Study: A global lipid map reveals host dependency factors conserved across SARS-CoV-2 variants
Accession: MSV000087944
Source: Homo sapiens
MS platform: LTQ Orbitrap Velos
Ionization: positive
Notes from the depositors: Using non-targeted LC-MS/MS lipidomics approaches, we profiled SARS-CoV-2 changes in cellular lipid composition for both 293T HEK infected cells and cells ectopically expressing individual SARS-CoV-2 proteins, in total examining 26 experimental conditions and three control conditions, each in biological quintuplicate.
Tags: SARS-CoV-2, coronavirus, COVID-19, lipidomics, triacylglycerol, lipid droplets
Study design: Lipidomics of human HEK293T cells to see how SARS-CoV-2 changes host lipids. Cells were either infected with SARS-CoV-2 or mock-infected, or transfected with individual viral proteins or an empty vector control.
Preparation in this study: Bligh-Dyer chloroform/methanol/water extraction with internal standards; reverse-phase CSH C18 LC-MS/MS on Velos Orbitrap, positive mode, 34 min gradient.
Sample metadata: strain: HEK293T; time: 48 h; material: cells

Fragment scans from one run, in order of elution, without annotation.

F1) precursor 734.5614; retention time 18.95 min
184.0227 (100), 185.0170 (27), 186.0068 (10), 482.4113 (3)

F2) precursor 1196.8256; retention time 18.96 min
219.1750 (53), 220.1787 (26), 563.2294 (70), 564.2327 (100), 565.2359 (40), 619.2929 (35), 620.2953 (67), 621.2993 (35), 675.3553 (32), 676.3589 (69), 677.3599 (41), 731.4230 (25), 732.4210 (68), 733.4246 (59), 788.4839 (29), 844.5486 (24), 845.5486 (24), 901.6125 (27)

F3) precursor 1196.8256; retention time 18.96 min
564.3254 (23), 620.4193 (27), 675.4440 (36), 676.4605 (49), 729.4863 (65), 730.3681 (71), 731.4276 (67), 732.5031 (63), 733.5703 (23), 785.3137 (69), 786.3143 (100), 787.3980 (56), 840.8132 (39), 841.4944 (51), 842.3386 (99), 843.4218 (41), 897.5701 (46), 898.5413 (41)

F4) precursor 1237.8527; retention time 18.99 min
780.6641 (5), 786.7141 (100), 1138.3958 (63), 1210.7026 (87)

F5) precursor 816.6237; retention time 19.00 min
184.1526 (6), 477.2886 (3), 630.6710 (7), 631.6974 (40), 633.5958 (2), 675.5950 (23), 756.6383 (6), 757.5302 (13), 758.6476 (100), 770.6973 (3), 773.7850 (4), 798.6743 (6), 799.7733 (2)

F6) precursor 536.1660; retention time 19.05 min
91.0576 (4), 149.0454 (36), 167.0560 (22), 221.0850 (7), 223.0645 (10), 225.0441 (3), 239.0960 (7), 281.0519 (33), 299.0627 (100), 326.9662 (2), 341.0183 (4), 344.9774 (20), 359.0296 (16), 415.0380 (42), 503.1091 (3)

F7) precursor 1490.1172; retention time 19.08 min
732.5863 (96), 746.6283 (14), 758.6121 (100), 772.6954 (14), 915.6598 (5), 941.6305 (4), 1431.2714 (4)

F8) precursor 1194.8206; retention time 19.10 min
563.2664 (24), 619.3521 (31), 675.4293 (48), 727.7978 (13), 729.1944 (74), 731.4700 (69), 783.8662 (13), 784.7681 (43), 785.4115 (64), 787.5405 (13), 839.3448 (11), 841.0054 (100), 843.6161 (11), 896.4832 (22), 897.4254 (35), 899.6332 (16), 952.8178 (6), 953.5493 (7)

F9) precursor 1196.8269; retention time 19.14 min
619.4286 (18), 620.3228 (21), 675.3978 (20), 676.4016 (48), 729.2935 (59), 730.3115 (53), 731.3461 (52), 732.4692 (55), 733.4931 (34), 785.2041 (67), 786.2437 (79), 787.2995 (52), 840.6876 (18), 841.3882 (41), 842.2961 (100), 843.3302 (53), 898.3547 (32), 899.3779 (37)

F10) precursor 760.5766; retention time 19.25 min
184.0308 (100), 185.0505 (24), 186.0364 (10)

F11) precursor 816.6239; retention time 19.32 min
184.0796 (5), 631.6684 (100), 675.6727 (14), 756.5918 (5), 757.5538 (3), 758.6064 (14)

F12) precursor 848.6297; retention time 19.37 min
129.0805 (7), 146.9820 (7), 184.0739 (100), 185.0758 (13), 249.1120 (7), 293.7729 (7), 396.1171 (6), 441.2362 (12), 450.9194 (6), 564.2731 (8), 591.0723 (8), 597.4863 (17), 605.5503 (14), 665.4413 (12), 668.1873 (8), 747.4978 (30), 771.4940 (7), 821.8166 (7)

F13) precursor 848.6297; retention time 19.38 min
184.1586 (8), 441.3418 (8), 488.4611 (7), 542.6677 (7), 564.4858 (23), 566.3394 (18), 605.6720 (18), 607.6215 (6), 625.6499 (5), 663.8460 (8), 665.5735 (8), 747.6230 (32), 780.6713 (44), 788.6705 (18), 789.6525 (19), 790.6483 (100), 812.7561 (7), 830.6921 (5)

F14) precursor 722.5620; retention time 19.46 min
184.0738 (100), 185.0774 (27), 186.0783 (11), 722.5579 (3)

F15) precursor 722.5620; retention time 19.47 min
184.0540 (100), 185.0307 (32), 186.0413 (11), 598.6177 (9)

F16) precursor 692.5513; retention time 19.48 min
184.0739 (100), 185.0775 (26), 186.0783 (11), 692.5535 (7)

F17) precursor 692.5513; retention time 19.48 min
184.0393 (100), 185.0274 (28), 186.0583 (11), 451.3055 (3), 452.2808 (4), 649.8807 (3)

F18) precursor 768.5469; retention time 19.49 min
95.0858 (3), 97.1016 (2), 146.9824 (100), 184.0740 (92), 185.0776 (6), 186.0787 (3), 265.2544 (2), 339.2909 (2), 340.2946 (3), 563.5055 (42), 585.4872 (61), 627.5273 (9), 709.4812 (25)

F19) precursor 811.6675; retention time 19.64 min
184.1076 (100), 185.0603 (21), 186.0727 (9), 207.9894 (6), 604.5521 (4), 605.5595 (6), 626.8893 (5), 627.6757 (3), 671.5972 (3), 714.6255 (29), 724.7284 (6), 725.6484 (11), 751.6258 (6), 752.7283 (16), 753.6487 (89), 769.7070 (7), 793.5334 (3), 794.6542 (8)

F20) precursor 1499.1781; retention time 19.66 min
745.6884 (4), 746.5754 (95), 747.6126 (3), 753.5461 (100), 760.5705 (12), 767.6678 (14), 929.6532 (4), 936.7229 (6), 1440.2181 (5)

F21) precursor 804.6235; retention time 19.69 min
184.0442 (9), 605.5656 (94), 619.5459 (74), 620.2589 (3), 631.6949 (7), 663.5553 (52), 745.5316 (8), 746.5744 (100), 761.5474 (5), 768.5442 (3), 786.6957 (2), 787.5108 (3)

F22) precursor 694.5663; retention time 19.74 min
184.0533 (2), 184.0740 (100), 185.0776 (26), 186.0784 (12)

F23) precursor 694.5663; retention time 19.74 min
184.0409 (100), 185.0185 (29), 186.0281 (12)

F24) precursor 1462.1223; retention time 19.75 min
716.0188 (11), 716.6500 (77), 730.6194 (11), 746.6186 (100), 760.6434 (13), 899.6108 (5), 929.7303 (6), 1403.1195 (5)

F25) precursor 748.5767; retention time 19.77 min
184.0738 (100), 185.0774 (24), 186.0782 (9), 364.2616 (3), 385.2745 (15), 748.5798 (3)

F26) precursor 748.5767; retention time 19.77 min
184.0494 (38), 185.0729 (10), 186.0735 (3), 364.2704 (100), 385.3032 (47), 730.5688 (17)

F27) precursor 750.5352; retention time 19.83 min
93.0697 (7), 107.0853 (5), 120.0894 (6), 184.0753 (20), 185.0775 (10), 186.0779 (8), 266.2857 (12), 267.2888 (18), 268.2907 (7), 326.9444 (5), 364.2621 (10), 365.2656 (13), 366.2683 (10), 385.2759 (44), 386.2782 (100), 387.2809 (73), 609.4865 (5), 732.5330 (7)

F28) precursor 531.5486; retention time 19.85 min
97.9942 (2), 134.0442 (3), 176.2274 (2), 230.1049 (2), 259.3135 (18), 271.3133 (100), 284.9900 (4), 289.3233 (21), 331.9026 (3), 352.1103 (2), 369.2066 (2), 436.4971 (3), 503.1044 (3)

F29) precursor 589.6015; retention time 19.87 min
135.1150 (11), 149.1142 (12), 209.1603 (11), 245.2251 (21), 251.3158 (25), 264.2742 (21), 321.1195 (11), 325.2768 (11), 381.3590 (22), 427.4698 (12), 447.4562 (6), 485.5040 (6), 513.6263 (59), 524.9588 (10), 531.6470 (100), 533.5847 (12), 553.9225 (29), 571.7496 (39)

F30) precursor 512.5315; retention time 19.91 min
242.2489 (4), 258.3067 (10), 270.2654 (2), 270.3070 (100), 271.3136 (3), 288.3175 (27), 289.3233 (5), 494.5201 (6), 512.5332 (19)
